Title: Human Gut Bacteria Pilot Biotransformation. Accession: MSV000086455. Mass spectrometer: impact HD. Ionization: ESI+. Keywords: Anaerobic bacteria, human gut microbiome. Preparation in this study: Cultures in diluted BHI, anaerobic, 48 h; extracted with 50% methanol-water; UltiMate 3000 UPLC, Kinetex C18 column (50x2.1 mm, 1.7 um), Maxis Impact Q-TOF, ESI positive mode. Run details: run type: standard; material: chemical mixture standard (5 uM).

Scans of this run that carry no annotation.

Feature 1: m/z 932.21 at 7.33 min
184.86 74
361.01 54
432.08 51
782.20 54
929.24 50
932.21 999

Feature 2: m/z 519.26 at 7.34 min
104.95 65
179.04 47
182.86 49
184.86 123
235.07 45
270.29 39
337.13 43
403.31 48
517.32 40
517.38 120
519.26 999
519.45 40

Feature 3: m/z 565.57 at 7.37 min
100.06 43
104.95 58
107.92 49
184.86 150
281.28 99
282.26 999
283.26 137
291.14 44
299.29 231
309.31 117
310.29 653
311.30 167
327.32 184
328.32 53
341.16 42
346.77 48
563.37 83
565.36 53

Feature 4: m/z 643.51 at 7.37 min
123.00 41
175.00 28
184.86 85
211.07 19
284.80 25
337.09 21
346.78 30
369.16 18
523.47 50
545.45 31
546.46 19
559.52 23
587.55 80
588.54 33
641.49 187
643.43 19
643.51 999
643.60 28

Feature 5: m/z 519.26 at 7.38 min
104.95 39
123.00 37
132.95 39
181.06 37
184.86 160
185.86 48
186.97 76
237.09 58
307.14 45
338.09 40
400.20 37
517.37 110
519.26 999
519.44 42

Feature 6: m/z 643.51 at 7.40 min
184.86 70
197.05 21
273.12 21
337.10 26
523.47 26
559.52 45
587.55 67
640.41 37
641.33 21
641.49 196
643.34 23
643.51 999

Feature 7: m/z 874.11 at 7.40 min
132.95 61
184.86 53
233.15 61
251.10 61
271.95 53
284.80 54
410.75 58
424.77 61
587.54 54
691.42 61
871.21 83
871.58 54
871.78 53
872.19 116
872.59 102
874.11 999

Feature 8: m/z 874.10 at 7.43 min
321.15 53
519.26 61
588.55 58
870.74 71
871.17 56
872.59 63
874.11 999
874.21 67

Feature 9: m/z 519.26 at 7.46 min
104.95 121
107.92 57
165.06 42
184.86 94
186.96 90
251.07 46
299.11 45
307.13 55
337.10 53
517.37 95
517.46 69
519.26 999
519.35 71
519.41 52

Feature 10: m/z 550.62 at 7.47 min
104.95 34
123.01 44
181.05 33
184.86 79
266.87 43
298.32 36
367.12 28
411.21 25
550.37 26
550.62 999

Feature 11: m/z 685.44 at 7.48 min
104.95 9
184.86 13
355.06 6
683.45 9
685.44 999
685.54 17

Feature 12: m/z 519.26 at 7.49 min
104.95 53
184.86 221
185.86 53
186.97 53
189.95 71
227.93 42
237.08 48
317.20 50
389.13 46
459.35 50
517.37 90
519.26 999
